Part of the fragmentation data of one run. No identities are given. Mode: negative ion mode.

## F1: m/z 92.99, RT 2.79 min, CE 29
strong (>30%): 92.70
medium (5-30%): 91.87

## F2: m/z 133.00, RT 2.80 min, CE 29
strong (>30%): 132.91
weak (<5%): 114.94

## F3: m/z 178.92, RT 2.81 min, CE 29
strong (>30%): 160.84 142.91 134.69 88.66 118.92
medium (5-30%): 130.82 148.70 86.66 112.79 158.86 106.67 116.85 124.99
weak (<5%): 100.99 133.78 179.01 132.88 70.74 150.07 140.98 135.85

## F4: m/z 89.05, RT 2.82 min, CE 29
strong (>30%): 88.68
weak (<5%): 59.02

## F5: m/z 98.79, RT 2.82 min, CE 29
strong (>30%): 98.81
weak (<5%): 54.79

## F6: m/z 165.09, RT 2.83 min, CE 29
strong (>30%): 147.02 136.73 59.79
medium (5-30%): 148.93 164.94 120.89 101.93 135.84 132.97 73.78 74.78 100.79 92.78 102.85 148.04 60.81 117.75 75.91 86.89 149.95 131.67 119.85 99.81
weak (<5%): 137.77 121.97 91.71 135.12 145.91

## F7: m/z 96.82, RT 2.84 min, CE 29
strong (>30%): 96.73
weak (<5%): 52.63

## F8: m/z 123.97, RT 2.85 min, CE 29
strong (>30%): 61.65 79.53
medium (5-30%): 123.80 104.82
weak (<5%): 91.93 103.83 59.67

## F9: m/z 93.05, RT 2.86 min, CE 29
strong (>30%): 92.83
medium (5-30%): 91.80

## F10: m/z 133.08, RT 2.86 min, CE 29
strong (>30%): 132.81
weak (<5%): 114.83 88.97 100.88 101.91 104.96 115.85 103.95

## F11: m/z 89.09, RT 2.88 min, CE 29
strong (>30%): 88.70
medium (5-30%): 87.74

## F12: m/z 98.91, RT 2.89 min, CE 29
strong (>30%): 98.80
weak (<5%): 54.70

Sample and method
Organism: Nicotiana tabacum
Method: LC-MS negative ion mode, Thermo LTQ
Strain: White Burley
Material: leaf
Data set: M-CMV infected Nicotiana tabacum
